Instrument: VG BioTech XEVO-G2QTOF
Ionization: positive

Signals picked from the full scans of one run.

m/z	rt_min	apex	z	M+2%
131.531	8.59	1.5e2	-	-
121.066	8.59	1.6e2	-	-
163.038	8.60	3.8e2	-	-
176.090	8.60	1.4e2	-	-
148.061	8.63	2.2e2	-	-
110.019	8.63	2.2e2	-	-
138.057	8.63	1.7e2	-	-
417.249	8.63	1.5e2	-	-
91.503	8.64	1.7e2	-	-
130.968	8.64	1.6e2	-	-
251.136	8.64	1.4e2	-	-
101.071	8.64	1.4e2	-	-
275.199	8.65	6.2e2	-	-
156.988	8.65	1.5e2	-	-
188.953	8.65	1.5e2	-	-
158.002	8.65	1.4e2	-	-
112.520	8.66	2.7e2	-	-
130.048	8.66	2.3e2	-	-
507.208	8.66	2.1e2	-	-
90.501	8.66	1.9e2	-	-
135.081	8.66	1.6e2	-	-
85.076	8.66	1.3e2	-	-
186.982	8.66	3.1e2	-	-
223.987	8.66	2.3e2	-	-
295.225	8.66	1.9e2	-	-
147.929	8.66	1.7e2	-	-
514.320	8.67	4.9e2	1	-
90.506	8.67	5.4e2	-	-
477.281	8.67	3.0e2	-	-
470.258	8.67	2.4e2	-	-
294.211	8.67	2.2e2	-	-
121.066	8.67	2.0e2	-	-
116.068	8.67	1.8e2	-	-
514.306	8.68	3.6e2	-	-
275.198	8.68	2.6e2	-	-
186.987	8.68	1.4e2	-	-
476.277	8.68	6.4e2	-	-
188.959	8.68	2.5e2	-	-
156.992	8.68	2.1e2	-	-
223.991	8.68	1.9e2	-	-
176.091	8.68	1.9e2	-	-
169.084	8.69	3.1e2	-	-
449.109	8.69	1.4e2	-	-
281.247	8.70	1.8e2	-	-
514.313	8.72	1.6e2	-	-
297.239	8.73	2.2e2	-	-
281.243	8.73	2.1e2	-	-
190.959	8.73	1.6e2	-	-
163.039	8.74	3.2e2	-	-
279.230	8.74	2.9e2	-	-
112.516	8.74	2.4e2	-	-
251.139	8.74	2.1e2	-	-
156.988	8.74	1.8e2	-	-
500.328	8.74	1.4e2	-	-
437.262	8.74	3.7e2	-	-
523.266	8.74	2.5e2	-	-
171.146	8.74	1.3e2	-	-
494.323	8.75	5.9e2	-	-
158.005	8.75	1.5e2	-	-
527.404	8.75	1.4e2	-	-
153.133	8.75	1.3e2	-	-
519.338	8.76	1.8e2	-	-
518.345	8.76	1.8e2	-	-
158.961	8.76	2.6e2	-	-
419.258	8.79	2.3e2	-	-
116.071	8.79	1.5e2	-	-
455.267	8.79	2.5e2	-	-
223.063	8.79	1.9e2	-	-
135.079	8.79	1.5e2	-	-
111.523	8.80	3.5e2	-	-
190.960	8.80	1.9e2	-	-
188.956	8.80	1.6e2	-	-
121.068	8.80	1.6e2	-	-
90.507	8.80	3.0e2	-	-
186.984	8.80	2.8e2	-	-
140.993	8.81	2.3e2	-	-
437.286	8.81	1.5e2	-	-
154.967	8.81	1.4e2	-	-
455.281	8.81	4.2e2	-	-
147.930	8.81	2.7e2	-	-
251.197	8.81	1.9e2	-	-
157.999	8.81	1.8e2	-	-
169.086	8.81	3.4e2	-	-
235.203	8.81	3.0e2	-	-
156.994	8.81	1.3e2	-	-
110.020	8.82	2.1e2	-	-
130.049	8.82	2.4e2	-	-
223.987	8.82	2.3e2	-	-
153.126	8.82	1.3e2	-	-
327.249	8.83	2.2e2	-	-
437.267	8.83	2.3e2	-	-
131.533	8.83	3.4e2	-	-
158.959	8.84	2.9e2	-	-
527.261	8.84	2.5e2	-	-
142.988	8.84	1.4e2	-	-
112.517	8.85	3.3e2	-	-
500.340	8.85	1.4e2	-	-
451.243	8.85	3.4e2	-	-
297.241	8.85	2.6e2	-	-
147.933	8.85	2.2e2	-	-
451.250	8.85	4.1e2	-	-
156.990	8.85	1.9e2	-	-
130.054	8.85	1.3e2	-	-
90.509	8.86	2.4e2	-	-
182.964	8.86	1.9e2	-	-
186.977	8.86	1.9e2	-	-
178.989	8.86	1.6e2	-	-
135.081	8.86	1.7e2	-	-
160.096	8.86	1.6e2	-	-
113.016	8.87	3.2e2	-	-
281.248	8.87	2.0e2	-	-
149.930	8.87	1.7e2	-	-
251.140	8.87	2.6e2	-	-
157.999	8.88	2.7e2	-	-
147.928	8.88	1.9e2	-	-
154.965	8.88	1.4e2	-	-
186.980	8.89	3.1e2	-	-
223.992	8.89	2.2e2	-	-
130.051	8.89	1.4e2	-	-
583.224	8.89	1.6e2	-	-
147.932	8.90	2.0e2	-	-
186.984	8.90	2.7e2	-	-
135.079	8.90	1.7e2	-	-
148.062	8.90	1.6e2	-	-
121.061	8.90	1.4e2	-	-
115.964	8.90	1.3e2	-	-
138.055	8.91	1.6e2	-	-
156.991	8.92	2.1e2	-	-
141.983	8.93	3.4e2	-	-
241.216	8.93	1.4e2	-	-
188.958	8.93	1.4e2	-	-
163.036	8.93	3.6e2	-	-
295.227	8.93	2.8e2	-	-
297.237	8.93	1.6e2	-	-
279.234	8.93	2.7e2	-	-
277.216	8.94	3.8e2	-	-
176.089	8.94	2.5e2	-	-
190.955	8.94	2.0e2	-	-
279.230	8.94	1.5e2	-	-
195.996	8.94	1.3e2	-	-
135.078	8.96	1.5e2	-	-
160.983	8.96	1.3e2	-	-
111.521	8.97	5.2e2	-	-
112.518	8.97	2.8e2	-	-
113.019	8.97	2.3e2	-	-
101.072	8.97	1.6e2	-	-
171.150	8.97	1.5e2	-	-
163.040	8.97	3.5e2	-	-
293.208	8.97	1.7e2	-	-
223.989	8.97	1.7e2	-	-
337.267	8.97	1.4e2	-	-
149.931	8.98	2.4e2	-	-
190.962	8.98	1.4e2	-	-
182.962	8.98	1.9e2	-	-
158.961	8.99	2.8e2	-	-
131.532	8.99	2.4e2	-	-
147.931	8.99	1.8e2	-	-
188.957	8.99	1.8e2	-	-
277.220	8.99	1.7e2	-	-
227.199	8.99	1.6e2	-	-
190.958	9.00	2.7e2	-	-
368.155	9.00	1.9e2	-	-
156.993	9.00	1.7e2	-	-
158.003	9.00	1.4e2	-	-
112.518	9.00	2.2e2	-	-
121.064	9.00	2.2e2	-	-
297.243	9.01	2.2e2	-	-
176.089	9.01	1.9e2	-	-
158.966	9.01	1.4e2	-	-
169.086	9.01	3.0e2	-	-
140.992	9.01	1.9e2	-	-
135.081	9.01	1.6e2	-	-
148.058	9.01	1.5e2	-	-
295.224	9.01	1.3e2	-	-
435.261	9.02	3.2e2	-	-
469.259	9.02	2.1e2	-	-
153.126	9.02	1.5e2	-	-
255.232	9.02	1.4e2	-	-
499.324	9.02	2.3e2	-	-
520.274	9.02	1.7e2	-	-
188.961	9.02	1.7e2	-	-
484.301	9.02	1.6e2	-	-
101.070	9.02	1.6e2	-	-
435.246	9.03	5.5e2	-	-
417.246	9.03	2.4e2	-	-
451.248	9.03	2.6e2	-	-
91.504	9.03	1.9e2	-	-
453.258	9.03	1.6e2	-	-
154.966	9.03	1.3e2	-	-
435.254	9.03	5.6e2	1	-
452.252	9.03	1.3e2	-	-
267.175	9.04	5.2e2	-	-
451.241	9.04	2.4e2	-	-
470.290	9.04	3.2e2	-	-
553.327	9.04	2.5e2	-	-
110.019	9.04	1.9e2	-	-
184.985	9.05	7.0e2	-	-
498.319	9.05	4.5e2	-	-
113.016	9.05	3.4e2	-	-
471.291	9.05	1.8e2	-	-
